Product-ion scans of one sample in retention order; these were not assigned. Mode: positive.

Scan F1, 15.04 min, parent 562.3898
236.2538 16
313.0658 26
320.2056 30
362.2809 69
363.0165 18
368.4183 24
379.9628 34
439.3634 15
452.2923 60
506.2874 24
516.5652 79
517.4637 45
544.2777 40
545.2936 100

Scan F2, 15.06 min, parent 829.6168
301.0874 12
304.9908 14
392.2029 11
415.2675 18
428.1482 15
497.5892 9
500.3569 15
502.5640 10
531.3889 40
532.3630 100
541.3593 11
567.4972 13
644.7145 27
660.4094 10
673.5052 14
688.3932 16
742.6294 23
755.3568 15
785.3247 23
811.6393 98
812.6279 12
825.3643 15

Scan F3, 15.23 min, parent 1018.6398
413.9990 9
509.3709 64
510.2830 16
531.3152 100
532.2749 59
561.5258 15
585.2083 7
699.2446 7
754.5585 17
846.4478 7
901.4707 11
925.4147 7
930.5360 11
933.2671 8
957.6033 6
958.4819 9
959.7797 6
981.3328 8
997.0353 9
999.7102 9
1000.6216 15
1001.8497 12

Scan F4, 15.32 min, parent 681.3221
195.1297 58
335.2563 10
340.2174 15
345.1142 11
354.1421 10
366.2845 5
369.0432 11
385.3094 9
397.4825 7
442.2285 7
463.4044 4
478.5398 4
485.0373 8
496.2457 11
519.0381 5
546.6342 11
576.5872 18
589.7646 13
637.3742 18
662.5051 20
663.5024 100
664.3163 12

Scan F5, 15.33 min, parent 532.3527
319.1086 4
375.1709 100
431.2335 84
487.2958 30
532.3530 5

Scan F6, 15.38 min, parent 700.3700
655.3487 100

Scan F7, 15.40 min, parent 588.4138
182.0484 21
277.2013 19
309.3446 33
313.2962 27
335.2214 19
401.3785 21
414.1588 18
436.4510 21
454.4316 18
509.2199 30
525.3737 53
527.3895 69
528.4523 39
531.3702 100
543.3370 83
546.0621 40
551.6974 25
552.6484 26
553.5193 24
560.1258 30
569.6000 44
570.4843 26

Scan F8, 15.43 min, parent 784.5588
183.9566 13
185.1057 5
211.0945 19
280.2694 14
298.0963 24
364.1509 5
381.2923 34
394.1874 8
397.9933 23
477.4574 4
574.4603 28
584.4567 22
643.4402 40
697.5505 9
728.5089 100
740.4706 25
752.2518 17
766.5161 37
767.5280 7

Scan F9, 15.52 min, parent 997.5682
101.0223 2
141.1236 3
243.7254 3
293.1405 3
375.1550 7
411.9957 3
453.5514 3
509.2779 58
510.2812 100
511.2837 54
564.0654 3
645.8201 3
651.0563 3
786.5001 3
889.4161 3
917.1479 4
921.2551 3

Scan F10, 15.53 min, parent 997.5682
509.3818 34
510.3463 100
511.4105 11
512.2444 3
532.5167 7
547.4736 5
551.5535 4
940.5424 47
941.7212 30
942.6182 11
979.6478 17

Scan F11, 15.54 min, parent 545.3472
104.1068 58
105.1102 6
184.0727 100
185.0765 17
322.1256 2
375.1433 4
432.2244 2
527.3302 8
545.3419 10

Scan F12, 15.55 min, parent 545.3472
184.0167 35
185.0548 4
526.3862 100
527.3515 51

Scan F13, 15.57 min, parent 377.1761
263.0463 8
264.0493 29
265.0516 42
319.1081 3
320.1120 34
321.1145 100
377.1772 63

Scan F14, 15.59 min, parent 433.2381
98.9841 100
208.9525 7
210.9496 10
244.9972 4
264.0503 2
320.1118 6
321.1150 9
376.1740 4
377.1774 13

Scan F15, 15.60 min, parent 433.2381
320.8600 5
322.9526 11
376.1842 18
377.1662 100

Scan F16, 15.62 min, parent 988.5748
241.1144 40
349.1398 34
352.3130 38
442.2251 21
501.8645 23
506.4394 56
520.4470 64
532.2885 22
605.3243 32
661.5184 55
665.3906 24
691.3282 57
800.4189 40
856.0135 75
901.4492 74
904.7780 44
924.7792 39
926.4391 36
927.8198 42
928.5975 31
945.7448 38
970.5425 100

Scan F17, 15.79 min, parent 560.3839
233.1202 5
260.0385 5
334.2070 5
339.8796 5
341.2200 5
383.3958 6
425.3615 6
450.2315 5
479.2984 6
497.4578 100
499.3476 18
502.2857 98
503.3742 7
504.5712 5
515.3578 57
523.0014 5
524.3522 5
525.4216 9
528.6063 5
541.5735 5
542.4068 17
543.3423 25

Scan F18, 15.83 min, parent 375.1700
263.0461 48
319.1086 100
375.1710 54

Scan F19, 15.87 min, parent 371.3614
106.0610 3
129.0670 3
195.0161 9
209.0308 4
241.1575 11
242.1683 8
259.1435 19
259.9550 3
269.0240 3
282.1224 4
294.9767 5
299.3000 8
301.1988 3
308.3766 12
311.1005 3
315.0908 4
325.2494 6
326.2303 100
329.0189 49
353.1996 54
354.1569 5
355.1483 19

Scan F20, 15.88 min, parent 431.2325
208.8470 11
210.8278 5
271.1635 4
279.2090 2
318.8699 61
319.8842 2
320.8854 100
321.9012 2
335.2043 10
342.9930 4
375.1231 80
413.1464 5

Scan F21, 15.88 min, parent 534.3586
195.0025 3
320.1104 4
321.1163 2
375.1708 21
376.1739 85
377.1768 100
431.2309 4
432.2364 42
433.2397 98
474.8699 3
488.2989 7
489.3020 41
534.3586 7

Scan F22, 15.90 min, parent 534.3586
432.2680 8
433.1848 19
488.3191 19
489.2886 100
516.4572 3

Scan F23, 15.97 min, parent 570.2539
106.0496 2
133.0856 3
167.9792 24
184.0728 10
185.9898 3
385.2722 3
509.2027 100
527.2123 4
570.2548 49

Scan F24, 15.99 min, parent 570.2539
183.9691 2
385.2377 14
496.1358 2
507.4981 2
509.2022 100
510.2498 8
552.3154 15
553.4637 23

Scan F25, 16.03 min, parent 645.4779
260.1685 12
316.2599 14
317.2559 9
318.3525 31
332.3052 14
333.2184 8
334.2557 26
336.3050 9
348.2180 7
350.2332 37
459.3488 8
460.5265 10
474.4409 22
489.4557 63
525.2861 17
531.5446 8
545.4496 100
582.2432 16
586.3689 9
600.4265 16
627.5168 31
628.5607 50

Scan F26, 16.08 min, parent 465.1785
331.1059 4
377.0822 3
387.1582 68
387.9300 3
409.0870 23
433.1251 100
447.2928 2

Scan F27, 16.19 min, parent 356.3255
141.1845 7
175.1694 11
185.0878 6
229.0456 7
230.2526 8
246.2881 12
267.0424 8
274.8532 9
279.2685 8
282.1290 6
286.0518 9
296.2294 7
309.0717 10
311.3038 100
312.1273 12
313.3702 9
320.2701 49
321.3394 6
328.2647 8
337.2499 6
338.2627 18
339.2870 70

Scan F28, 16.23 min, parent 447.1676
141.0919 5
158.9986 3
177.0510 7
205.0646 3
215.1562 9
223.0146 13
241.0715 6
259.0193 20
271.1505 12
279.0963 22
289.1197 8
307.2220 3
335.0717 68
335.8673 2
391.1028 100
417.2108 2
428.3463 3
429.3306 8
430.4302 3

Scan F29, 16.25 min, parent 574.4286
291.1814 3
335.1804 5
389.3205 12
403.2164 10
469.3444 4
529.3809 100
530.4855 3
556.2996 14

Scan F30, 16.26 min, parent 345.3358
104.1279 12
128.9537 29
170.8178 12
217.2622 11
328.2623 100

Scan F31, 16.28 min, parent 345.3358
108.0216 35
133.1159 14
174.8145 67
206.1371 11
207.1552 60
213.1345 81
220.1848 29
231.2118 17
263.1107 31
273.1999 32
287.2958 25
291.1086 20
300.1144 31
301.7090 45
327.3987 100

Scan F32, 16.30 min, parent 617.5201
278.1642 15
298.0044 16
320.3315 20
350.6912 19
361.1799 14
367.3994 14
436.2186 15
447.2085 18
489.3689 15
519.3997 47
532.1225 32
536.4445 19
547.4570 23
556.1599 15
557.3033 18
559.6655 23
561.2952 39
572.4673 29
573.2437 36
574.3708 54
599.4026 100
600.4487 77

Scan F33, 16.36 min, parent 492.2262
106.8719 2
116.9689 3
128.9530 3
129.0870 2
195.0353 13
210.1081 9
211.1139 8
212.1135 2
223.0492 3
259.0137 3
279.1154 3
320.2556 6
335.0439 4
390.1441 2
391.1050 10
447.1684 100
474.4433 8
480.2062 2

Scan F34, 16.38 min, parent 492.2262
195.0713 2
379.1704 2
436.1863 3
447.2660 100
448.1116 4
456.3953 4
459.0766 3
460.4475 3
473.4000 5
474.5305 15
475.5039 2

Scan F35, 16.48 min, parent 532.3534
319.1083 4
375.1711 100
431.2336 78
487.2961 28
532.3545 5

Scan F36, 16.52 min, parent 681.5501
212.0990 10
259.2338 17
261.2019 10
276.2268 25
277.1997 12
278.1998 32
282.1820 60
294.1779 100
296.3242 22
328.2971 21
352.3927 37
353.2692 23
384.3364 11
386.3334 15
449.3668 20
487.4078 25
505.3751 13
525.5106 27
581.5013 19
605.5987 36
623.5065 78
663.4407 18

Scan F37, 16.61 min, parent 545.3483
167.9352 8
184.1219 22
220.9533 32
250.2086 11
318.2386 38
319.2942 8
415.3538 25
428.3709 12
447.3544 15
460.1118 9
461.2390 11
482.4383 11
485.1892 100
486.8459 9
499.2894 13
500.4649 38
501.2052 8
513.4354 31
526.3182 16
527.3200 88
528.3782 37
535.9295 8

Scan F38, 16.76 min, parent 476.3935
341.2302 2
413.2824 100
431.3066 73
433.2920 2
458.3960 3
459.2877 6

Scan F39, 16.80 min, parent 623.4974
184.0099 6
294.2282 6
432.0916 6
435.4069 6
443.2989 7
445.2845 6
448.9228 5
465.3365 12
487.4391 7
496.2971 21
503.0045 8
525.3540 6
538.3312 6
563.3391 12
567.2267 100
568.3018 7
578.6339 17
580.1520 20
587.4810 7
591.4658 6
605.4265 44
614.5524 10

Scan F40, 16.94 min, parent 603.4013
149.1115 3
239.0746 3
247.2791 4
265.2293 15
346.9597 4
417.4199 3
420.2368 4
434.0347 3
451.2654 4
485.3642 3
499.1876 5
518.2897 100
518.8992 3
520.1289 5
524.1097 4
530.9312 3
544.2609 8
545.3468 3
559.6280 3
567.6644 3
585.6243 10
586.6052 4

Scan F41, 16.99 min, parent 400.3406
84.9988 6
239.1813 13
341.2452 100
400.3447 97

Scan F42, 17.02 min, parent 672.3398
329.2603 18
366.1637 36
381.2772 21
406.0947 23
450.0796 25
476.8726 15
501.9360 15
513.3444 33
519.4083 32
523.3699 34
539.4208 18
569.3505 20
574.5321 19
582.3973 40
585.3445 18
588.3460 22
613.3026 18
617.4387 23
626.5181 16
653.5313 51
654.5582 74
655.4300 100

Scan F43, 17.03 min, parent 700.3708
146.9809 3
184.0718 4
283.1089 3
313.1192 10
313.2720 2
369.1812 21
459.2465 6
487.1255 5
518.3207 3
543.1889 65
599.2519 100
655.3143 45

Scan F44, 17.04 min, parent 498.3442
104.1068 7
124.9994 4
184.0728 100
185.0765 40
186.0772 32

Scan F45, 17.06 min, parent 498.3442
183.9839 70
184.9886 29
186.0219 25
478.4130 3
480.3363 100

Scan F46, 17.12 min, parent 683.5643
163.1166 11
198.1753 30
210.1108 25
228.1074 37
230.1128 14
256.1165 17
261.2243 14
269.2394 24
276.0909 13
280.2112 45
294.1985 49
295.2176 11
296.2185 17
354.3626 23
386.2549 16
400.3912 16
527.2711 11
589.5156 25
607.6045 60
624.7950 11
625.5668 100
665.3335 23

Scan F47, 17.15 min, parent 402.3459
85.0083 9
86.0032 3
239.1807 7
240.2463 12
241.2260 4
283.2265 14
341.2302 17
342.2382 100
343.2393 78

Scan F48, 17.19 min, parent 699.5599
172.0949 9
202.1261 11
280.2619 10
292.1206 24
293.1891 11
296.2218 12
310.2283 20
328.1946 11
354.3210 9
362.1677 15
386.9731 10
558.2174 7
601.5587 29
623.6162 18
636.4456 8
640.3095 14
641.5616 100
642.8262 7
653.3273 10
654.3571 53
663.4216 9
681.3669 22

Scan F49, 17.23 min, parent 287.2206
177.0344 100
178.0310 4
215.1958 2
231.2556 11
259.0744 4
269.2814 22

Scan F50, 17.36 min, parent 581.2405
147.1165 4
184.0729 85
185.0761 6
239.0461 6
295.1078 2
337.0230 15
393.0850 25
469.1160 24
525.1791 100
581.2408 54

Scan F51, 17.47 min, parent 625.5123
128.9529 7
184.0728 100
185.0763 20
256.9062 3
307.7835 3
340.0963 3
484.3353 5
495.2984 3
542.8770 3
553.5463 4
567.8094 4
625.5114 5

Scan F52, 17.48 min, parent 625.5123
184.0730 53
273.7979 16
284.0472 12
343.0999 14
367.4130 9
449.4303 12
467.2718 12
476.1566 8
479.3144 10
484.4226 18
496.3671 13
497.3486 18
522.0652 14
527.5563 10
545.5311 11
549.3982 16
553.3512 17
567.3922 26
589.5901 10
607.4730 100
608.4017 30
617.0677 11

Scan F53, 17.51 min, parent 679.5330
133.0858 3
165.1116 3
179.1257 2
180.0985 5
184.0728 19
194.1145 100
206.1141 4
220.1302 34
223.1184 3
224.1253 5
236.1040 3
236.1253 3
278.2475 2
280.1490 3
282.1326 3
318.2400 3
320.2560 4
384.2260 2

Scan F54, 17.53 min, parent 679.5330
184.0215 21
194.0964 42
220.0396 26
221.1005 15
276.3182 15
282.1758 36
292.2594 22
294.2590 25
382.1172 21
503.3649 21
525.8751 13
538.3768 15
548.4424 19
579.4102 22
593.0200 16
603.6086 20
620.2738 18
621.5656 100
632.6266 17
635.3858 18
661.5201 55
662.5768 71

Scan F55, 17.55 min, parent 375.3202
79.0744 2
93.0284 9
97.0160 5
107.0583 21
109.1112 8
111.0339 12
117.0390 4
125.0354 24
134.9755 38
142.0384 16
152.0984 3
153.0112 15
155.0202 19
170.0409 20
171.0120 8
172.0598 50
173.0524 7
188.0002 100
216.0637 15
217.0880 12
284.2798 3
330.2496 3

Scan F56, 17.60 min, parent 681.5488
101.0597 8
109.1006 4
124.9988 4
133.0840 4
148.9626 4
172.1353 3
178.0713 4
184.0726 100
185.0762 16
194.1144 15
195.0349 8
195.1174 5
210.0000 3
220.1301 7
382.3002 4
387.3811 3
387.4000 3
498.0467 3
510.5965 4

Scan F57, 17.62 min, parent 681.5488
184.0082 36
194.1486 11
259.1427 11
277.1986 15
282.1628 47
292.2829 10
294.1374 90
328.3542 16
352.2534 38
353.2679 14
449.4154 14
487.3682 13
525.4278 22
540.4446 24
583.4974 17
605.5212 76
622.5247 15
623.4671 100
637.5383 16
645.2989 11
649.4462 12
663.4473 45

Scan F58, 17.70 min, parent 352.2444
150.0277 12
158.2082 6
162.9410 7
165.0724 69
166.0511 18
193.0049 24
194.0647 67
210.0797 17
210.9365 9
212.1234 23
225.1827 5
227.2032 5
237.1247 11
237.9249 16
250.0142 12
278.2665 15
306.1708 59
317.3336 4
324.0680 7
334.3252 66
335.3774 100
350.3664 38

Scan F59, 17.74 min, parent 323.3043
164.9955 22
209.2349 37
210.8260 89
233.1656 35
257.2172 51
268.2140 100
278.3269 90
287.2733 53
313.1853 27

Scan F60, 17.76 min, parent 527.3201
135.0379 3
149.0684 3
191.0560 56
386.2431 8
398.2463 48
453.3732 5
454.1987 57
469.3880 16
508.7064 3
509.4679 22
510.3036 100

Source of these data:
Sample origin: Mus musculus
MS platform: LTQ Orbitrap Velos
Material: brain cortex
Time: 6 days
Extract: MPLEx chloroform/methanol, lipid phase
Strain: C57BL/6J
Method: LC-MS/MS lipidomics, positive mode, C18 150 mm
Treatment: wild-type West Nile virus
Data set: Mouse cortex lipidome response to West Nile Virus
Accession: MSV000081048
